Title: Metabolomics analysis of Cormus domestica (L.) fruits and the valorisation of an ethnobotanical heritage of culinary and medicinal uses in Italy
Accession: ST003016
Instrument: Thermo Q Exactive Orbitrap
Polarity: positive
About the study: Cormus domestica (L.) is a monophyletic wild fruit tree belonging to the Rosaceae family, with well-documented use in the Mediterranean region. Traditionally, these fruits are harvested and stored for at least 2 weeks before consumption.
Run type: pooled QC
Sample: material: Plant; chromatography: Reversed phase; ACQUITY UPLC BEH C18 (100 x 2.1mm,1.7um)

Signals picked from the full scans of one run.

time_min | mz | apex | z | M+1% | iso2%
9.06 | 214.253 | 1.0e6 | - | - | -
9.07 | 134.096 | 1.7e6 | - | - | -
9.07 | 79.075 | 2.7e6 | - | - | -
9.07 | 162.992 | 1.3e6 | - | - | -
9.08 | 127.039 | 6.2e6 | - | - | -
9.08 | 241.177 | 4.9e6 | 1 | 15 | -
9.08 | 183.135 | 1.8e6 | - | - | -
9.08 | 281.173 | 1.2e6 | - | - | -
9.08 | 288.989 | 1.1e6 | - | - | -
9.10 | 489.357 | 9.4e6 | 1 | 32 | 6
9.10 | 292.224 | 1.9e6 | - | - | -
9.10 | 579.327 | 1.3e6 | 1 | 37 | -
9.10 | 605.336 | 1.2e6 | 1 | 32 | -
9.10 | 471.347 | 7.0e6 | 1 | 36 | 6
9.10 | 149.953 | 3.0e6 | - | - | -
9.10 | 453.336 | 2.2e6 | 1 | 35 | -
9.10 | 140.068 | 1.9e6 | - | - | -
9.10 | 425.341 | 1.1e6 | - | - | -
9.10 | 506.384 | 1.0e6 | 1 | 35 | -
9.11 | 325.198 | 2.9e6 | 1 | 19 | -
9.11 | 272.258 | 2.1e6 | 1 | 15 | -
9.11 | 294.240 | 1.2e6 | - | - | -
9.11 | 265.177 | 1.2e6 | - | - | -
9.11 | 267.156 | 1.5e6 | - | - | -
9.13 | 302.284 | 2.7e6 | 1 | 22 | -
9.13 | 349.060 | 1.3e6 | 1 | 19 | -
9.14 | 338.260 | 2.8e6 | 1 | 24 | 30
9.15 | 118.979 | 5.8e6 | - | - | -
9.15 | 267.193 | 1.3e6 | - | - | -
9.16 | 257.151 | 2.3e6 | 1 | 16 | -
9.16 | 337.075 | 4.9e6 | - | - | -
9.16 | 223.063 | 1.1e6 | - | - | -
9.17 | 331.188 | 1.5e6 | 1 | 17 | -
9.17 | 290.284 | 2.4e6 | 1 | 26 | -
9.17 | 365.136 | 1.9e6 | 1 | 23 | -
9.18 | 271.167 | 1.7e6 | - | - | -
9.18 | 338.074 | 1.0e6 | - | - | -
9.18 | 263.198 | 1.0e6 | - | - | -
9.18 | 299.162 | 8.2e6 | 1 | 17 | -
9.18 | 277.180 | 8.0e6 | 1 | 16 | -
